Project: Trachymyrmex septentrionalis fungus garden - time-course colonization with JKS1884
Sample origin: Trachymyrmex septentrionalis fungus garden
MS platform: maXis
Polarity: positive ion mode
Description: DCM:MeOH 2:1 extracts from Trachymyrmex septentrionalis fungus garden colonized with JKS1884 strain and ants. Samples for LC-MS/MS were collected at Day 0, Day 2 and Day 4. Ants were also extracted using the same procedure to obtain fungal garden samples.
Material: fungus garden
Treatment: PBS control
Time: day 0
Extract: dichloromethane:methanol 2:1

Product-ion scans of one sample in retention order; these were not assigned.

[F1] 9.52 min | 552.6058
M/Z, RA %
552.6051, 100
550.5925, 79
534.6028, 9
518.5021, 4
509.3806, 4
356.3901, 15
300.3275, 7
296.3285, 55
284.3294, 8
282.2791, 11
272.2921, 6
267.2729, 10
265.2717, 5
264.2656, 47
254.2778, 4
252.2727, 19
240.2635, 5
109.1094, 5

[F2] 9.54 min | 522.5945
M/Z, RA %
522.5938, 100
520.5838, 11
508.4948, 4
506.5674, 4
478.3932, 5
354.4092, 5
309.2004, 4
299.0738, 4
297.3336, 10
296.3273, 20
272.3013, 5
269.3068, 9
268.3022, 18
267.2602, 9
261.2200, 4
250.0725, 4
201.1848, 4
173.1172, 4

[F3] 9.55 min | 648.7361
M/Z, RA %
648.7361, 100
646.7324, 12
646.5308, 3
562.4180, 3
551.3402, 4
495.2656, 7
400.3208, 3
343.1016, 3
340.3929, 9
340.3598, 3
237.1070, 3
207.0841, 3
193.0845, 4
175.0788, 3
172.1372, 3
165.0992, 4
137.0927, 4
118.0699, 3

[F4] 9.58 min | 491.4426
M/Z, RA %
491.4417, 100
489.4279, 34
489.3408, 2
444.7932, 2
336.7993, 3
324.8246, 2
316.8045, 4
316.7057, 2
249.1215, 2
249.0977, 2
231.0645, 2
203.0842, 2
187.0853, 2
183.2065, 2
124.1260, 2

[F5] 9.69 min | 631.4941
M/Z, RA %
588.4458, 2
587.4410, 17
586.4381, 37
532.3879, 4
531.3782, 25
530.3752, 64
476.3184, 4
475.3157, 37
474.3123, 100
420.2597, 2
419.2569, 6
418.2477, 30
363.1898, 2
362.1874, 6
342.2137, 1
324.2031, 4
306.1270, 1
282.1570, 3

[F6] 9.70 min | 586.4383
M/Z, RA %
586.4329, 5
558.0167, 3
531.3757, 14
530.3754, 35
476.3246, 5
475.3149, 38
475.2484, 4
474.3123, 100
474.2630, 5
420.2549, 7
419.2576, 9
418.2495, 52
363.1930, 3
362.1848, 11
324.2019, 4
306.1209, 7
240.1135, 3
226.0958, 4

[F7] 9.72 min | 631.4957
M/Z, RA %
629.5679, 1
588.4270, 2
587.4438, 15
586.4384, 32
532.3770, 4
531.3766, 20
530.3732, 55
476.3135, 6
475.3145, 30
474.3132, 100
474.2448, 2
419.2510, 10
418.2474, 21
362.1791, 4
326.3683, 1
306.1206, 2
282.1542, 2
153.0598, 2

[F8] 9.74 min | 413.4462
M/Z, RA %
411.3672, 5
396.4424, 7
395.4414, 39
394.4399, 100
370.3830, 5
369.3900, 19
368.3875, 79
366.4081, 4
353.3990, 10
340.4024, 4
206.8251, 5
187.1533, 5
161.1385, 7
156.1772, 5
150.0940, 4
121.1045, 8
120.0935, 6
107.0885, 4

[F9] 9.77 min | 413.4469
M/Z, RA %
411.4515, 5
395.4478, 44
394.4393, 100
369.3914, 15
368.3924, 29
354.4028, 5
353.4017, 10
352.3923, 5
326.3537, 5
316.3108, 6
296.3277, 5
295.2968, 5
267.1221, 5
193.1561, 5
145.1040, 7
142.1206, 5
121.1060, 6
100.1209, 6

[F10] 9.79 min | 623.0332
M/Z, RA %
623.0314, 90
620.7047, 94
558.0142, 32
541.0092, 11
540.0053, 100
478.9855, 7
477.9879, 37
475.9909, 20
457.9783, 8
455.9881, 19
451.3572, 8
415.9694, 12
413.9825, 10
393.9706, 20
351.9579, 9
331.9557, 15
300.3256, 21
291.9385, 7

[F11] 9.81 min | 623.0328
M/Z, RA %
623.0340, 100
620.7085, 90
558.0151, 25
541.0124, 11
540.0070, 84
477.9866, 37
475.9955, 21
455.9850, 16
451.3538, 6
415.9750, 13
413.9744, 16
393.9721, 18
351.9584, 9
331.9532, 12
311.9461, 7
300.3249, 26
289.9463, 10
287.9474, 7

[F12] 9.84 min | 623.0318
M/Z, RA %
623.0305, 93
620.7058, 100
558.0168, 31
541.0095, 12
540.0070, 88
477.9901, 35
475.9898, 19
455.9861, 16
415.9722, 13
413.9734, 13
393.9709, 21
353.9556, 6
351.9593, 12
331.9554, 13
300.3228, 27
289.9454, 8
287.9489, 7
247.9300, 7

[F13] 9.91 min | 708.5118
M/Z, RA %
665.4715, 6
664.4371, 10
663.4547, 19
609.3968, 6
608.3958, 18
607.3893, 50
552.3337, 35
551.3306, 100
496.2623, 39
495.2683, 96
439.2013, 47
383.1406, 10
281.2356, 6
267.2653, 6
251.1837, 6
249.2169, 6
203.0626, 6
116.1105, 7

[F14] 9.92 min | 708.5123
M/Z, RA %
706.6287, 5
705.5335, 5
664.4474, 5
663.4598, 11
609.3777, 5
608.3940, 14
607.3845, 43
553.3281, 10
552.3314, 21
551.3296, 86
551.2731, 6
496.2686, 26
495.2667, 100
493.2381, 5
440.2094, 10
439.1982, 42
277.1372, 4
241.1909, 5

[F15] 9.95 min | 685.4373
M/Z, RA %
685.4359, 100
630.3790, 7
629.3728, 10
628.3823, 3
574.3174, 5
527.4460, 4
497.2795, 3
423.1970, 4
405.0946, 3
282.2772, 4
277.1796, 3
247.1022, 3
226.1683, 3
199.1694, 3
193.1160, 7
177.1048, 3
135.1236, 6
111.1052, 4

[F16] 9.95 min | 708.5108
M/Z, RA %
705.5832, 8
664.4620, 9
663.4512, 9
610.4113, 7
608.3912, 27
607.3878, 41
553.3396, 14
552.3270, 9
551.3259, 72
551.2417, 7
496.2654, 20
495.2646, 100
440.1986, 16
439.1992, 40
384.1429, 7
383.1463, 11
377.3121, 9
111.0779, 6

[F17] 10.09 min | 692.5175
M/Z, RA %
649.4699, 12
648.4709, 12
647.4564, 20
593.3824, 17
592.3997, 16
592.3229, 7
591.3947, 49
538.3252, 11
537.3112, 15
536.3337, 26
535.3300, 100
481.2487, 9
480.2772, 7
479.2706, 12
425.1979, 8
385.2257, 8
115.9679, 7
106.0553, 7

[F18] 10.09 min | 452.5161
M/Z, RA %
452.5172, 100
450.5028, 2
432.4502, 2
384.4090, 3
340.3964, 2
301.3305, 5
300.3258, 32
284.3346, 3
282.3098, 4
280.3184, 3
256.2980, 2
237.1480, 3
229.2801, 2
228.2741, 3
200.2398, 6
170.1938, 3
148.1254, 2
98.1055, 2

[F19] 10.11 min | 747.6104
M/Z, RA %
747.6120, 100
745.5939, 2
707.4950, 1
605.5474, 3
337.3443, 1
335.2108, 1
289.1746, 1
282.1447, 1
277.2799, 1
276.2404, 1
251.1227, 1
242.1931, 1
207.0980, 1
184.0711, 1
151.1464, 1
120.9699, 2
115.0582, 1
102.1332, 1

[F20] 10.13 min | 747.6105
M/Z, RA %
747.6074, 100
745.6298, 2
745.5739, 4
707.4877, 2
679.6140, 1
602.4448, 1
518.4638, 2
515.3615, 2
411.3593, 1
377.2373, 1
335.2179, 3
275.1204, 1
239.2321, 1
221.1916, 2
184.0734, 2
159.1172, 1
123.0823, 2
121.1068, 1

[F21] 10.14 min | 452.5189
M/Z, RA %
452.5159, 100
450.4437, 3
399.3808, 3
356.3788, 4
341.3933, 2
309.2640, 3
300.3257, 33
285.3512, 3
284.3291, 3
282.3226, 7
256.3020, 5
211.0971, 3
200.2396, 5
195.1859, 2
154.1320, 3
123.0440, 3
119.0911, 3
95.0920, 3

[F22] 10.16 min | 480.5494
M/Z, RA %
480.5477, 100
428.2483, 5
394.4360, 4
357.3925, 5
356.3812, 15
352.4008, 4
328.3510, 18
312.3581, 6
256.2997, 6
229.2705, 4
226.2597, 4
175.1545, 4
170.8900, 4

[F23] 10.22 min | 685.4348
M/Z, RA %
685.4355, 100

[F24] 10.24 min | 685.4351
M/Z, RA %
685.4354, 100

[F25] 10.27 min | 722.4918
M/Z, RA %
686.4402, 6
685.4346, 100
665.4558, 2
664.4542, 8
663.4521, 16
609.3965, 2
608.3951, 13
607.3904, 33
553.3325, 4
552.3311, 18
551.3260, 47
497.2702, 2
496.2683, 14
495.2641, 48
440.2056, 2
439.2015, 9
383.1372, 2

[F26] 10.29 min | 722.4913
M/Z, RA %
703.4436, 1
686.4396, 6
685.4344, 100
665.4588, 1
664.4566, 3
663.4509, 7
609.3948, 1
608.3951, 7
607.3887, 17
553.3298, 1
552.3294, 9
551.3270, 26
497.2667, 2
496.2672, 8
495.2649, 25
440.2017, 2
439.1992, 4

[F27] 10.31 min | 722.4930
M/Z, RA %
720.6260, 1
703.4454, 2
686.4348, 6
685.4347, 100
664.4561, 3
663.4584, 7
609.3895, 2
608.3947, 6
607.3900, 13
553.3307, 2
552.3333, 7
551.3307, 19
497.2719, 1
496.2687, 7
495.2635, 22
440.2033, 1
439.2026, 4

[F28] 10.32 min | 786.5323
M/Z, RA %
720.6538, 5
664.4587, 2
663.4594, 6
608.4128, 3
608.3892, 3
607.3932, 8
552.3346, 3
551.3237, 10
496.2489, 2
495.2579, 5
439.1990, 5
201.1322, 2
184.0755, 27
127.0874, 3
125.0883, 12
124.0905, 100
123.0897, 3
122.1020, 4

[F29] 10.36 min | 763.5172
M/Z, RA %
729.4463, 5
619.4979, 5
617.4755, 6
539.4321, 5
495.2680, 8
335.2172, 11
297.3017, 5
295.1105, 6
275.1321, 7
191.1061, 5
184.0737, 9
164.0141, 8
163.1521, 5
158.9627, 7
103.1322, 5
102.1328, 63
102.0692, 5
101.0761, 100

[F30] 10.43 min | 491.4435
M/Z, RA %
491.4440, 100
433.2921, 5
426.8087, 7
402.3104, 5
381.8011, 5
307.1866, 5
217.2025, 5
217.0808, 4
106.0848, 5

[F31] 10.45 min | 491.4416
M/Z, RA %
491.4409, 100
406.4391, 6
367.2948, 5
332.2185, 5
246.1664, 6
229.8156, 5
211.0968, 5
179.1100, 6
173.0359, 7
170.0120, 5
167.1195, 6
121.0979, 6
117.9616, 5

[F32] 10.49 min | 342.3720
M/Z, RA %
340.3920, 100
310.3452, 3
298.3378, 4
282.3191, 4
272.2956, 26
255.2842, 6
254.2822, 28
240.2659, 3
226.2547, 3
198.2231, 4
185.0289, 3
184.2058, 6
177.0431, 3
170.1993, 3
132.9953, 3
114.1307, 4
113.1356, 3
100.1128, 4

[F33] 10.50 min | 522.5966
M/Z, RA %
522.5947, 100
520.5911, 9
370.3811, 4
352.3593, 9
331.8445, 4
307.1955, 5
296.3360, 12
287.1631, 5
285.3384, 6
272.2990, 4
270.3159, 5
268.2948, 14
267.2733, 9
212.2360, 8
190.0156, 5
152.0975, 4
133.1055, 6
95.0878, 5

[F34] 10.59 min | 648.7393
M/Z, RA %
648.7354, 100
646.7297, 10
646.6656, 4
645.5585, 3
478.4935, 4
340.3666, 5
322.2538, 3
284.3387, 3
245.1056, 3
195.1188, 4
115.9721, 4

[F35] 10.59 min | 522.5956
M/Z, RA %
522.5948, 100
520.5992, 7
356.2852, 4
352.3551, 5
333.0268, 4
306.1304, 3
297.3343, 6
275.2122, 3
272.2924, 4
270.3192, 6
269.2975, 3
268.3012, 12
267.2687, 8
257.3050, 3
239.2376, 4
221.1129, 3
124.1244, 5
121.1145, 4

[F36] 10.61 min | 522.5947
M/Z, RA %
522.5951, 100
520.5684, 8
506.5591, 9
463.3004, 4
386.1825, 3
371.3688, 4
370.3692, 8
352.3604, 7
311.3030, 3
298.3545, 4
296.3279, 14
270.3138, 9
268.3002, 26
267.2683, 5
267.2482, 4
249.1170, 4
239.2269, 4
236.0571, 3

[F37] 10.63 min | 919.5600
M/Z, RA %
919.5660, 16
679.2992, 9
678.3072, 9
677.2979, 28
659.2858, 12
609.2736, 3
604.2713, 3
593.2685, 15
592.2667, 32
592.2114, 6
591.2593, 100
559.2491, 4
532.2413, 11
531.2418, 15
519.2444, 4
504.2517, 6
503.2505, 4
477.2663, 7

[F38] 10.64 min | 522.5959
M/Z, RA %
522.5938, 100
520.5782, 5
371.3622, 5
370.3734, 9
352.3556, 6
324.3318, 3
296.3331, 7
279.0647, 4
270.3112, 7
269.2991, 7
268.2963, 13
267.2682, 3
256.3011, 4
239.2447, 5
239.1448, 3
237.1099, 4
235.1861, 3
171.0126, 3

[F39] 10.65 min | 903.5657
M/Z, RA %
903.5643, 75
886.5616, 24
885.5504, 15
703.3480, 14
635.2787, 17
607.2822, 28
606.2839, 72
593.2743, 16
575.2659, 22
548.2817, 18
521.2521, 19
520.2452, 100
519.2383, 24
515.2407, 9
505.2194, 13
493.2566, 9
492.2487, 24
460.2239, 19

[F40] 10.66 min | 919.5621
M/Z, RA %
919.5533, 44
679.2975, 7
678.3024, 44
678.2542, 15
677.2991, 62
660.2823, 15
659.2823, 17
593.2687, 12
592.2632, 56
591.2599, 100
563.2546, 7
560.2363, 9
559.2178, 21
531.2442, 36
505.2403, 7
503.2525, 16
476.2628, 15
372.7295, 7

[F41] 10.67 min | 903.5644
M/Z, RA %
903.5642, 89
887.5679, 10
886.5612, 26
885.5566, 12
635.2878, 16
608.2837, 9
607.2847, 41
606.2824, 88
593.2747, 15
575.2645, 13
548.2754, 15
521.2485, 32
520.2441, 100
519.2377, 26
505.2213, 14
492.2502, 26
461.2294, 10
460.2228, 22

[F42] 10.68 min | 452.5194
M/Z, RA %
452.5155, 100
450.5018, 3
450.4696, 3
434.2642, 2
432.4552, 2
365.1492, 2
340.3573, 2
338.3779, 2
330.3704, 2
326.3737, 2
325.3514, 2
300.3237, 12
284.3342, 9
282.3127, 11
200.2326, 6
187.0390, 2
169.0854, 2
140.9787, 2

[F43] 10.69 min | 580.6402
M/Z, RA %
580.6364, 68
578.6491, 72
578.5742, 15
324.3602, 11
323.3303, 9
312.3510, 8
301.3300, 24
300.3261, 100
299.3010, 12
296.3344, 10
295.2993, 9
285.3455, 8
285.3285, 8
284.3324, 11
282.2761, 25
256.2676, 9
254.2878, 10
107.0916, 8

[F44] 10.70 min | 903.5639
M/Z, RA %
903.5651, 81
887.5623, 9
886.5627, 17
885.5538, 8
635.2870, 15
607.2852, 28
606.2845, 85
593.2681, 11
575.2632, 16
548.2799, 20
521.2470, 31
520.2438, 100
519.2411, 28
515.2429, 8
505.2235, 12
492.2503, 25
461.2286, 9
460.2231, 19

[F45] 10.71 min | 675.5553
M/Z, RA %
675.5505, 100
607.5552, 3
607.3807, 3
563.5923, 3
492.3567, 4
450.3577, 3
379.1679, 3
356.3868, 5
349.3653, 4
326.3813, 3
272.2142, 3
237.2188, 5

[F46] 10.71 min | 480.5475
M/Z, RA %
480.5487, 100
478.5319, 3
422.2574, 2
394.4358, 2
356.3890, 7
354.4173, 2
352.3896, 3
338.3724, 4
328.3509, 3
300.3166, 2
284.3256, 2
283.3263, 2
282.3122, 12
256.2967, 2
244.2635, 2
223.0373, 2
219.1712, 2
121.1059, 2

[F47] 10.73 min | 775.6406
M/Z, RA %
775.6434, 100
773.5497, 3
760.5640, 1
706.6606, 1
585.5174, 1
561.5947, 1
469.2626, 1
446.4061, 1
321.1678, 2
309.0878, 1
286.1159, 2
230.1982, 1
185.9926, 1
184.1732, 2
161.1183, 1
151.0411, 1
131.0918, 2
121.1071, 2

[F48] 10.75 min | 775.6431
M/Z, RA %
775.6413, 100
773.6485, 3
772.6073, 2
685.4859, 2
531.3289, 2
455.2652, 2
438.3784, 2
405.2299, 2
353.3646, 2
329.2313, 2
269.1385, 2
262.1907, 2
257.1059, 2
206.1298, 2
199.1495, 3
153.0944, 2
137.1022, 3

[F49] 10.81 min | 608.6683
M/Z, RA %
608.6654, 71
606.6544, 100
606.5646, 7
590.6529, 6
370.3743, 13
354.4003, 6
352.3823, 8
352.3492, 9
329.3610, 14
328.3620, 7
323.3311, 15
300.3280, 6
297.3305, 11
296.3302, 34
284.3285, 6
284.2945, 5
270.3360, 6
267.1293, 5

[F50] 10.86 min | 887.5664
M/Z, RA %
887.5723, 100
885.4903, 5
852.5361, 4
828.5565, 4
597.4478, 4
575.2671, 6
547.2865, 4
539.2990, 4
515.2407, 5
491.2065, 4
459.2257, 4
309.2087, 4
189.0926, 4
125.1048, 4

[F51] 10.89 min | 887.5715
M/Z, RA %
887.5789, 100
798.6339, 5
755.5797, 3
605.4926, 3
593.2651, 6
575.2679, 5
567.0517, 4
549.4861, 4
487.2336, 3
355.4128, 4
332.3198, 5
323.1491, 3
311.1388, 3
175.0407, 6
172.9917, 3
120.9719, 3
110.0762, 5

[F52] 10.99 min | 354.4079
M/Z, RA %
354.4079, 100
311.3770, 1
310.3492, 1
301.3280, 3
300.3259, 33
282.3137, 2
127.1479, 1

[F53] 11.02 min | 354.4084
M/Z, RA %
354.4084, 100
338.3777, 1
310.3423, 1
301.3299, 4
300.3239, 33
282.3162, 4
268.3037, 1

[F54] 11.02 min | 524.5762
M/Z, RA %
522.5932, 100
506.5600, 5
443.2916, 7
354.3683, 11
352.3906, 9
336.3581, 9
324.3344, 11
300.3312, 13
296.3247, 45
284.3289, 7
283.3150, 5
270.3262, 8
270.2928, 5
269.3018, 10
268.2976, 29
248.0400, 5
156.9937, 7
136.9932, 5

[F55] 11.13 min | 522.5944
M/Z, RA %
522.5944, 100
520.5716, 6
506.5850, 7
389.1745, 3
348.6553, 3
323.3340, 11
309.1722, 3
300.3204, 5
297.3320, 3
296.3310, 12
284.3298, 6
282.3299, 3
270.3164, 5
268.3019, 8
266.2726, 3
256.3003, 3
161.0619, 3
143.0899, 3

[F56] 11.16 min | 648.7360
M/Z, RA %
648.7352, 100
646.7084, 4
611.5200, 3
609.4724, 3
403.0358, 4
396.4137, 3
390.1920, 4
351.1014, 3
328.3531, 3
297.2894, 3
295.1152, 3
215.1202, 3
206.0929, 3
188.2100, 5
179.0224, 3
125.0254, 4

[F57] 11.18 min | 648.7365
M/Z, RA %
648.7352, 100
645.7067, 4
609.4973, 4
449.3701, 4
445.3282, 4
347.1886, 6
341.3600, 5
340.3920, 13
303.0628, 5
282.2774, 5
274.2184, 4

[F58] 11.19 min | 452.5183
M/Z, RA %
452.5149, 100
337.2266, 1
300.3285, 10
285.3379, 3
284.3290, 10
283.3193, 1
282.3156, 9
256.3065, 3
240.2663, 2
200.2382, 2
198.2197, 2
189.0397, 2
187.0310, 2
167.1531, 2
144.1788, 2
134.0751, 2
128.1409, 1
109.1031, 2

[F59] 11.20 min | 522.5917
M/Z, RA %
522.5933, 100
520.5763, 7
520.5002, 3
506.5622, 10
370.3646, 4
323.3276, 4
300.3179, 5
296.3316, 10
284.3356, 4
270.3172, 14
268.2974, 13
254.2703, 3
239.2362, 7
137.1003, 3
125.1387, 3
123.0854, 3
111.0842, 3
97.1045, 4

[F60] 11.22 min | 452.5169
M/Z, RA %
452.5165, 100
450.4570, 2
433.4745, 1
368.9916, 1
351.1877, 2
338.1667, 1
310.3261, 1
300.3282, 9
298.3089, 3
296.3265, 1
285.3362, 2
284.3267, 4
283.3129, 1
282.3112, 12
268.2914, 2
200.2378, 7
139.0782, 2
128.1106, 1

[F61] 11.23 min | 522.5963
M/Z, RA %
522.5955, 100
520.5726, 5
506.5586, 3
399.2024, 3
354.3708, 4
323.3295, 5
308.3316, 4
301.3234, 3
296.3300, 7
270.3159, 4
269.3047, 3
268.3026, 16
264.2068, 3
244.1051, 3
239.2339, 7
201.1668, 3
173.0973, 3
109.1059, 3

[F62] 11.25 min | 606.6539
M/Z, RA %
606.6516, 100
604.6351, 9
404.3475, 5
371.3583, 5
370.3552, 7
366.4116, 5
356.3977, 6
352.3871, 11
345.2666, 5
328.3563, 16
323.3311, 13
300.3269, 8
296.3299, 25
282.3212, 10
276.2637, 5
235.1271, 6
188.2016, 6
163.0697, 5

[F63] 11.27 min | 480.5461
M/Z, RA %
480.5478, 100
478.5308, 3
402.1876, 2
357.3926, 6
356.3862, 30
340.3094, 2
338.3813, 4
328.3547, 2
312.3602, 3
300.3226, 5
284.3247, 4
282.3118, 3
257.3018, 3
256.2976, 4
228.2800, 2
213.1016, 2
127.1502, 2
125.0075, 2

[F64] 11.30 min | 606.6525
M/Z, RA %
606.6508, 100
604.6301, 7
604.5340, 7
356.3882, 15
354.3767, 9
352.3930, 24
328.3626, 13
324.3298, 9
300.3341, 7
300.2954, 7
296.3326, 31
282.3157, 27
282.2796, 10
267.2677, 19
265.1374, 8
177.0557, 8
173.0277, 7
114.1320, 8

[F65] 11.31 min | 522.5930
M/Z, RA %
522.5955, 100
520.5795, 8
486.1690, 3
370.3668, 4
323.3256, 5
307.1061, 4
300.3267, 5
296.3205, 6
282.3032, 3
270.3087, 5
268.2989, 10
267.2673, 4
256.2974, 3
229.0768, 3
216.1223, 3
215.0309, 3
187.0101, 3
122.0962, 3

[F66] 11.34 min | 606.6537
M/Z, RA %
606.6518, 100
604.6495, 8
590.6577, 6
437.1863, 6
370.3685, 10
352.3933, 29
352.3458, 7
332.2892, 5
328.3558, 29
324.3528, 6
323.3367, 20
309.3239, 7
296.3266, 26
296.2933, 7
282.2765, 6
282.2440, 7
280.9830, 5
179.1068, 6

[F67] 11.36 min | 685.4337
M/Z, RA %
685.4358, 100
571.4614, 5
444.3256, 5
429.0814, 5
359.1795, 5
300.2941, 5
229.2084, 7
229.0806, 5
219.0952, 6
169.1837, 8

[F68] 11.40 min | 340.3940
M/Z, RA %
340.3912, 100
338.3742, 4
338.1226, 4
281.2630, 4
208.0684, 5
162.9979, 4
161.0944, 4
151.0820, 4

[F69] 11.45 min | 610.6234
M/Z, RA %
608.6714, 88
607.6519, 19
591.6738, 8
565.5581, 9
371.3691, 8
354.3893, 8
352.3966, 11
328.3476, 23
327.3336, 30
311.3146, 16
310.3106, 100
309.3278, 34
300.3100, 17
299.3024, 55
296.3347, 12
283.2818, 11
282.2783, 88
281.2998, 17

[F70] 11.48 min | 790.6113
M/Z, RA %
787.6220, 4
741.6652, 5
725.6236, 4
724.6351, 16
723.6345, 64
723.5512, 4
722.6243, 100
690.9445, 4
421.2858, 6
420.2700, 23
398.2981, 4
362.2635, 4
359.2728, 4
216.9934, 4
184.0745, 8
166.0282, 5
137.0658, 4
120.9873, 4

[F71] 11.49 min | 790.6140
M/Z, RA %
746.5659, 2
725.6473, 5
724.6344, 9
723.6275, 42
722.6283, 100
523.3679, 2
421.2827, 4
421.2070, 2
420.2659, 13
397.3940, 2
331.2225, 2
283.2155, 2
207.1054, 2
185.0807, 3
184.0741, 2
176.0295, 2
164.0365, 2
120.9889, 4

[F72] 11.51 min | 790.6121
M/Z, RA %
725.6301, 2
724.6204, 9
723.6280, 46
722.6268, 100
421.2825, 3
420.2654, 17
420.1747, 2
407.3088, 1
402.2597, 5
340.2803, 2
319.9692, 2
186.0847, 1
184.0744, 2
164.0644, 2
164.0285, 2
146.0229, 2
124.0912, 3
120.9944, 2

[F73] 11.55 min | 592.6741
M/Z, RA %
592.6729, 100
590.6610, 2
357.3935, 1
356.3884, 4
340.3954, 2
284.3287, 1

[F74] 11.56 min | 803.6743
M/Z, RA %
803.6703, 100
801.6222, 2
735.6699, 3
734.6757, 4
722.6161, 3
654.5378, 2
500.2516, 2
468.2293, 2
407.2354, 2
351.2108, 2
335.1364, 2
293.1302, 2
277.2095, 2
237.1123, 2
109.1129, 2
